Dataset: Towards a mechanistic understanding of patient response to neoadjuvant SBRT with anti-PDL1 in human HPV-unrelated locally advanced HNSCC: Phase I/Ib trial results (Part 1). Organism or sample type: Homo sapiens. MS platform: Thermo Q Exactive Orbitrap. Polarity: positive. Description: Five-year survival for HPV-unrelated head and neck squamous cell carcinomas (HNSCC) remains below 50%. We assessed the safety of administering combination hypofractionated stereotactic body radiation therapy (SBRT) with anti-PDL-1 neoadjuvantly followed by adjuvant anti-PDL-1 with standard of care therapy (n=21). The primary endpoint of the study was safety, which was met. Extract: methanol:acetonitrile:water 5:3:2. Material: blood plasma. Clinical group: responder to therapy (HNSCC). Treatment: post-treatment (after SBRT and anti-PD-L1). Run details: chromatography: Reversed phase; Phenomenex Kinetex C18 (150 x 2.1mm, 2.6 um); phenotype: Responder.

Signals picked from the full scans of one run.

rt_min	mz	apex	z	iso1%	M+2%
0.64	169.986	1.0e6	-	-	-
0.64	164.029	9.9e5	-	-	-
0.64	176.103	9.5e5	-	-	-
0.64	151.048	9.1e5	-	-	-
0.64	271.964	9.0e5	-	-	-
0.64	106.050	8.0e5	-	-	-
0.64	208.891	7.7e5	-	-	-
0.64	198.085	7.2e5	-	-	-
0.64	220.067	4.9e5	-	-	-
0.64	248.999	4.9e5	-	-	-
0.64	98.058	4.4e5	-	-	-
0.64	96.922	3.8e5	-	-	-
0.64	132.077	1.4e7	1	4	1
0.64	140.068	1.3e7	1	5	-
0.64	129.066	1.2e7	1	5	-
0.64	74.097	1.3e6	-	-	-
0.64	244.079	6.9e5	-	-	-
0.64	256.820	5.7e5	-	-	-
0.64	198.862	5.3e5	-	-	-
0.64	196.865	5.1e5	-	-	-
0.64	94.066	5.0e5	-	-	-
0.64	254.823	4.1e5	-	-	-
0.64	154.059	4.0e5	-	-	-
0.65	116.071	7.6e7	1	6	-
0.65	70.066	5.3e6	-	-	-
0.65	146.117	2.5e6	1	9	-
0.65	83.022	2.3e6	-	-	-
0.65	160.034	1.8e6	-	-	-
0.65	102.067	7.7e5	-	-	-
0.65	141.066	7.5e5	-	-	-
0.65	86.097	3.8e8	1	5	-
0.65	118.086	9.0e7	1	6	3
0.65	204.123	7.1e7	1	10	1
0.65	72.082	2.9e7	1	5	-
0.65	182.081	1.4e7	1	11	-
0.65	160.133	1.2e7	1	9	-
0.65	156.077	5.4e6	1	6	-
0.65	165.055	3.9e6	1	9	-
0.65	130.086	3.3e6	1	5	-
0.65	136.076	3.2e6	1	9	-
0.65	119.016	2.5e6	-	-	-
0.65	102.128	2.4e6	-	-	-
0.65	150.058	2.3e6	1	11	-
0.65	212.999	2.2e6	-	-	-
0.65	144.102	1.9e6	-	-	-
0.65	270.958	1.6e6	-	-	-
0.65	226.045	1.6e6	-	-	-
0.65	76.040	1.5e6	-	-	-
0.65	267.058	1.5e6	-	-	-
0.65	87.094	1.4e6	-	-	-
0.65	207.162	1.3e6	-	-	-
0.65	248.149	1.0e6	-	-	-
0.65	291.070	9.9e5	-	-	-
0.65	186.112	9.2e5	-	-	-
0.65	148.097	8.4e5	-	-	-
0.65	187.057	8.1e5	-	-	-
0.65	248.976	7.7e5	-	-	-
0.65	133.032	7.3e5	-	-	-
0.65	200.040	7.2e5	-	-	-
0.65	170.042	6.8e5	-	-	-
0.65	102.055	6.5e5	-	-	-
0.65	158.117	6.0e5	-	-	-
0.65	178.059	5.8e5	-	-	-
0.65	175.108	5.6e5	-	-	-
0.65	85.029	5.2e5	-	-	-
0.65	86.546	5.0e5	-	-	-
0.65	272.955	4.9e5	-	-	-
0.65	229.118	4.4e5	-	-	-
0.65	192.159	4.1e5	-	-	-
0.65	219.097	4.0e5	-	-	-
0.65	290.159	3.8e5	-	-	-
0.65	84.081	3.8e5	-	-	-
0.65	209.159	3.7e5	-	-	-
0.65	189.123	3.5e5	-	-	-
0.65	189.073	3.5e5	-	-	-
0.65	110.072	3.4e5	-	-	-
0.65	181.033	3.4e5	-	-	-
0.65	232.981	3.4e5	-	-	-
0.65	172.133	3.3e5	-	-	-
0.66	132.102	6.7e7	1	7	-
0.66	135.003	1.5e7	1	3	-
0.66	130.050	1.1e7	1	6	-
0.66	169.036	5.9e6	-	-	-
0.66	229.154	2.6e6	1	14	-
0.66	176.066	2.5e6	-	-	-
0.66	132.987	2.1e6	-	-	-
0.66	153.041	2.0e6	-	-	-
0.66	218.139	1.7e6	1	8	-
0.66	174.014	1.5e6	-	-	-
0.66	137.046	1.4e6	-	-	-
0.66	123.044	1.2e6	-	-	-
0.66	84.045	9.9e5	-	-	-
0.66	152.032	9.8e5	-	-	-
0.66	172.977	9.4e5	-	-	-
0.66	126.022	8.8e5	-	-	-
0.66	191.017	7.9e5	-	-	-
0.66	154.990	7.3e5	-	-	-
0.66	148.004	7.1e5	-	-	-
0.66	215.016	6.6e5	-	-	-
0.66	241.031	6.5e5	-	-	-
0.66	137.987	6.2e5	-	-	-
0.66	269.088	4.9e5	-	-	-
0.66	154.084	4.0e5	-	-	-
0.66	175.023	3.8e5	-	-	-
0.66	124.039	3.8e5	-	-	-
0.66	210.050	3.8e5	-	-	-
0.66	236.998	3.7e5	-	-	-
0.66	241.154	3.7e5	-	-	-
0.66	245.077	3.4e5	-	-	-
0.66	259.005	3.3e5	-	-	-
0.66	113.035	3.2e5	-	-	-
0.67	166.086	6.3e6	1	10	-
0.67	268.154	1.1e6	1	17	-
0.67	173.078	9.8e5	-	-	-
0.67	167.013	8.1e5	-	-	-
0.67	217.104	7.0e5	-	-	-
0.67	182.985	6.3e5	-	-	-
0.67	261.131	4.0e5	-	-	-
0.67	222.888	9.6e5	-	-	-
0.67	323.011	8.0e5	-	-	-
0.67	195.123	5.9e5	-	-	-
0.67	310.976	5.5e5	1	35	-
0.67	153.066	4.7e5	-	-	-
0.67	110.020	4.2e5	-	-	-
0.67	636.758	4.0e5	-	-	-
0.67	232.154	3.6e5	-	-	-
0.67	224.885	3.3e5	-	-	-
0.68	142.948	9.6e6	-	-	-
0.68	164.930	6.3e6	-	-	-
0.68	147.076	5.6e6	1	6	-
0.68	74.061	4.9e6	-	-	-
0.68	262.907	1.9e6	-	-	-
0.68	138.906	5.5e5	-	-	-
0.68	183.975	4.6e5	-	-	-
0.68	124.938	4.4e5	-	-	-
0.68	240.925	4.3e5	-	-	-
0.68	382.865	3.7e5	-	-	-
0.68	140.903	3.6e5	-	-	-
0.68	284.888	3.6e5	-	-	-
0.68	120.966	3.5e5	-	-	-
0.68	83.061	1.4e7	1	5	-
0.69	699.865	1.2e6	1	19	-
0.69	631.803	9.2e5	1	13	-
0.69	659.834	1.3e6	1	15	-
0.69	101.071	5.1e5	-	-	-
0.69	171.076	4.3e5	-	-	-
0.70	136.062	1.1e6	-	-	-
0.70	127.039	1.0e6	1	7	-
0.70	88.076	5.4e5	-	-	-
0.70	100.076	3.5e5	-	-	-
0.71	201.984	4.2e5	-	-	-
0.73	98.985	7.7e6	-	-	-
0.73	79.022	2.2e6	-	-	-
0.73	140.011	1.9e6	1	2	-
0.73	146.027	4.3e5	-	-	-
0.73	126.055	3.9e5	-	-	-
0.74	123.055	6.9e5	1	8	-
0.74	293.098	5.1e5	1	9	-
0.79	145.049	1.1e6	-	-	-
0.80	322.949	4.9e5	1	7	34
0.80	242.982	2.7e6	1	7	-
0.80	281.922	1.3e6	1	5	30
0.80	335.977	6.7e5	1	12	-
0.80	219.966	5.6e5	-	-	-
0.80	291.951	4.9e5	-	-	-
0.80	236.998	3.5e5	-	-	-
0.81	473.949	1.3e6	1	17	31
0.81	238.092	5.7e5	-	-	-
0.81	535.949	4.2e5	1	30	-
0.84	210.060	1.1e8	1	7	1
0.84	215.016	4.4e7	1	7	2
0.84	193.034	4.0e7	1	7	1
0.84	129.018	2.7e7	1	6	1
0.84	147.029	2.3e7	1	7	1
0.84	175.024	2.0e7	1	7	1
0.84	139.002	1.3e7	1	6	1
0.84	132.102	1.0e7	1	8	-
0.84	437.972	8.5e6	1	22	4
0.84	157.013	7.0e6	1	7	1
0.84	111.008	5.5e6	1	5	1
0.84	393.982	2.0e6	1	14	4
0.84	182.081	1.9e6	-	-	-
0.84	407.043	1.8e6	1	14	4
0.84	402.087	1.7e6	-	-	-
0.84	68.998	1.1e6	1	5	-
0.84	293.097	6.4e5	-	-	-
0.84	87.008	5.6e5	-	-	-
0.84	435.977	5.2e5	1	23	-
0.84	165.055	4.8e5	-	-	-
0.86	230.990	1.6e6	1	7	6
0.86	308.021	6.0e5	-	-	-
0.86	440.980	4.6e5	-	-	-
0.86	188.055	3.7e5	-	-	-
0.86	234.061	3.5e5	-	-	-
0.86	256.042	3.5e5	-	-	-
0.86	628.194	5.0e5	-	-	-
0.87	409.019	1.1e6	-	-	-
0.87	615.035	6.0e5	1	24	-
0.87	212.008	4.4e5	2	14	-
0.91	136.062	1.0e6	-	-	-
0.92	287.980	4.3e5	1	11	-
0.98	236.998	4.4e5	-	-	-
1.01	113.071	4.4e5	-	-	-
1.02	123.055	5.4e5	-	-	-
1.06	120.081	1.1e6	-	-	-
1.12	166.086	2.6e6	1	10	-
1.12	167.013	5.4e5	-	-	-
1.12	124.039	3.6e5	-	-	-
1.13	125.986	3.5e5	-	-	-
1.31	87.081	1.4e6	1	6	-
1.31	105.091	5.7e5	-	-	-
1.36	113.964	4.8e5	-	-	-
1.45	104.107	1.3e6	-	-	-
1.46	182.985	9.0e5	-	-	-
1.46	128.071	5.7e5	-	-	-
1.46	149.023	4.0e5	-	-	-
1.57	389.111	8.3e5	-	-	-
1.57	167.055	4.5e5	-	-	-
1.61	297.082	9.5e5	-	-	-
1.61	463.130	5.8e5	1	40	-
1.61	505.907	3.6e5	-	-	-
1.61	480.157	3.5e5	1	40	-
1.65	158.961	4.2e5	-	-	-
1.65	199.988	3.7e5	-	-	-
1.70	554.175	7.1e5	-	-	-
1.70	659.833	5.1e6	1	14	2
1.70	636.758	3.3e6	1	14	-
1.70	371.101	8.9e5	-	-	-
1.70	652.732	5.8e5	1	15	14
1.71	631.802	2.5e8	1	12	1
1.71	614.776	5.7e7	1	12	1
1.71	360.967	2.4e7	1	12	1
1.71	655.802	1.1e6	1	16	-
1.71	487.872	1.0e6	-	-	-
1.71	84.081	5.0e5	-	-	-
1.71	128.071	4.0e5	-	-	-
1.71	318.959	3.2e5	-	-	-
1.71	185.128	7.7e5	1	13	-
1.71	673.812	4.8e5	-	-	-
1.72	205.097	3.1e6	1	14	-
1.72	188.070	2.9e6	1	11	-
1.72	818.865	1.8e6	1	24	-
1.72	239.149	7.7e5	1	13	-
1.72	555.176	3.4e5	-	-	-
1.73	268.154	5.2e6	1	16	-
1.73	181.072	1.1e6	1	8	-
1.73	209.138	3.5e5	-	-	-
1.73	300.201	6.8e5	-	-	-
1.73	283.175	4.5e5	-	-	-
1.74	344.227	1.2e6	1	14	-
1.74	505.907	7.6e5	1	13	-
1.74	158.117	4.7e5	-	-	-
1.74	247.144	8.9e5	-	-	-
1.74	246.170	5.8e5	-	-	-
1.74	227.175	4.7e5	-	-	-
1.74	358.207	3.5e5	-	-	-
1.74	253.164	3.4e5	-	-	-
1.75	388.254	9.1e5	1	19	-
1.75	207.149	5.6e5	-	-	-
1.76	355.081	2.2e6	1	12	4
1.76	486.864	9.7e5	-	-	-
1.76	154.990	9.4e5	-	-	-
1.76	182.985	8.6e5	-	-	-
1.76	432.280	7.0e5	-	-	-
1.76	102.034	5.9e5	-	-	-
1.76	167.013	5.3e5	-	-	-
1.76	130.159	4.3e5	-	-	-
1.76	148.984	2.4e6	-	-	-
1.76	223.154	4.8e5	-	-	-
1.76	158.027	4.4e5	-	-	-
1.76	476.306	4.0e5	-	-	-
1.77	129.102	8.9e5	-	-	-
1.77	287.100	4.9e5	-	-	-
1.77	235.180	9.3e6	1	16	-
1.77	265.118	5.0e6	1	15	-
1.77	195.088	5.0e6	1	9	-
1.77	139.075	1.5e6	-	-	-
1.77	243.134	6.4e5	-	-	-
1.77	267.180	3.4e5	-	-	-
1.78	187.096	6.8e7	1	10	1
1.78	205.107	1.2e7	1	9	-
1.78	227.089	1.2e7	1	9	-
1.78	129.055	2.9e6	1	6	-
1.78	268.190	2.8e6	1	16	-
1.78	222.133	1.4e6	-	-	-
1.78	111.044	1.4e6	-	-	-
1.78	101.060	1.1e6	-	-	-
1.78	147.065	1.0e6	-	-	-
1.78	169.086	4.3e5	-	-	-
1.78	340.259	3.8e5	-	-	-
1.78	83.050	3.6e5	-	-	-
1.78	243.063	3.5e5	-	-	-
1.78	300.053	3.4e5	-	-	-
1.78	260.185	5.2e5	-	-	-
1.78	304.212	3.7e5	-	-	-
1.79	156.102	5.1e5	-	-	-
1.79	84.045	3.7e5	-	-	-
1.79	180.065	3.6e5	-	-	-
1.80	138.055	8.6e5	-	-	-
1.80	151.033	4.0e5	-	-	-
1.81	262.955	3.8e5	-	-	-
1.81	87.081	1.1e6	-	-	-
1.81	105.091	6.6e5	-	-	-
1.82	455.037	1.1e8	1	17	13
1.82	114.092	1.9e7	1	7	-
1.82	323.055	1.7e7	1	12	4
1.82	909.066	5.7e6	1	42	32
1.82	223.064	2.6e6	1	8	-
1.82	295.061	1.5e6	1	12	-
1.82	267.054	7.6e5	-	-	-
1.82	178.043	7.2e5	-	-	-
1.82	252.043	6.6e5	-	-	-
1.82	459.027	6.1e5	1	21	-
1.82	84.058	5.6e5	-	-	-
1.82	218.211	4.8e5	-	-	-
1.82	156.011	4.7e6	1	7	-
1.82	286.201	4.4e6	1	18	-
1.82	153.048	3.3e6	1	7	-
1.82	477.019	2.4e6	1	14	11
1.82	132.989	2.2e6	-	-	-
1.82	166.043	1.3e6	-	-	-
1.82	139.032	8.6e5	-	-	-
1.82	124.022	7.7e5	-	-	-
1.82	141.048	5.9e5	-	-	-
1.82	206.038	5.6e5	-	-	-
1.82	155.118	5.4e5	-	-	-
1.82	195.070	5.4e5	-	-	-
1.82	152.016	4.7e5	-	-	-
1.82	213.142	4.3e5	-	-	-
1.82	240.180	3.8e5	-	-	-
1.82	931.048	3.6e5	-	-	-
1.82	595.348	3.5e5	-	-	-
1.82	267.509	3.3e5	-	-	-
1.83	245.138	2.8e6	1	12	-
1.84	263.149	2.1e6	1	14	-
1.84	110.020	1.6e6	-	-	-
1.84	285.131	1.1e6	-	-	-
1.84	182.985	7.3e5	-	-	-
1.84	280.175	6.3e5	-	-	-
1.84	177.091	4.9e5	-	-	-
1.84	151.096	4.2e5	-	-	-
1.84	308.206	3.8e5	-	-	-
1.84	128.107	4.2e6	1	8	-
1.84	310.201	1.6e6	1	22	-
1.84	332.243	3.4e5	-	-	-
1.85	69.071	5.9e5	-	-	-
1.86	215.128	1.1e8	1	12	1
1.86	233.138	1.1e8	1	12	1
1.86	129.055	1.9e7	1	6	1
1.86	250.165	1.7e7	1	12	1
1.86	147.065	1.2e7	1	8	1
1.86	111.044	7.5e6	1	6	-
1.86	197.117	5.8e6	1	11	-
1.86	101.060	4.8e6	1	5	-
1.86	288.217	2.6e6	1	17	-
1.86	271.094	1.9e6	1	13	8
1.86	83.050	1.8e6	1	6	-
1.86	105.091	7.3e5	-	-	-
1.86	179.107	6.8e5	-	-	-
1.86	153.091	6.5e5	-	-	-
1.86	170.081	4.1e5	-	-	-
1.86	255.120	4.1e7	1	12	1
1.86	256.154	2.9e6	1	13	-
1.86	487.251	2.3e6	1	24	-
1.86	278.196	2.2e6	1	15	-
1.86	519.188	8.0e5	1	30	46
1.86	509.233	4.4e5	1	26	-
1.86	142.086	4.2e5	-	-	-
1.87	328.084	5.5e5	-	-	-
1.87	628.194	4.8e5	-	-	-
1.87	312.216	3.7e5	-	-	-
1.87	350.180	1.6e7	1	16	2
1.87	187.096	1.1e7	1	10	-
1.87	355.136	6.3e6	1	17	3
1.87	333.154	6.2e6	1	15	3
1.87	205.107	7.1e5	-	-	-
1.87	315.143	4.3e5	-	-	-
1.88	114.074	7.4e5	-	-	-
1.88	113.060	6.8e5	-	-	-
1.88	86.097	5.7e5	-	-	-
1.88	147.004	8.8e6	1	5	11
1.88	253.120	7.7e6	1	12	-
1.88	167.047	1.6e6	-	-	-
1.88	213.196	9.4e5	1	14	-
1.88	298.177	7.6e5	1	12	-
1.88	275.101	4.7e5	-	-	-
1.88	246.243	4.3e5	-	-	-
1.89	314.232	2.6e6	1	16	-
1.89	111.021	6.0e5	-	-	-
1.89	163.133	4.2e5	-	-	-
1.90	273.169	1.2e6	1	17	-
1.90	373.185	8.9e5	1	18	-
1.90	585.270	8.9e5	1	40	-
1.90	408.222	2.1e6	1	20	-
1.90	413.178	1.1e6	1	20	-
1.91	191.107	3.5e5	-	-	-
1.92	378.212	4.7e7	1	18	3
1.92	361.185	3.8e7	1	18	3
1.92	383.167	1.2e7	1	20	3
1.92	343.175	7.8e6	1	19	3
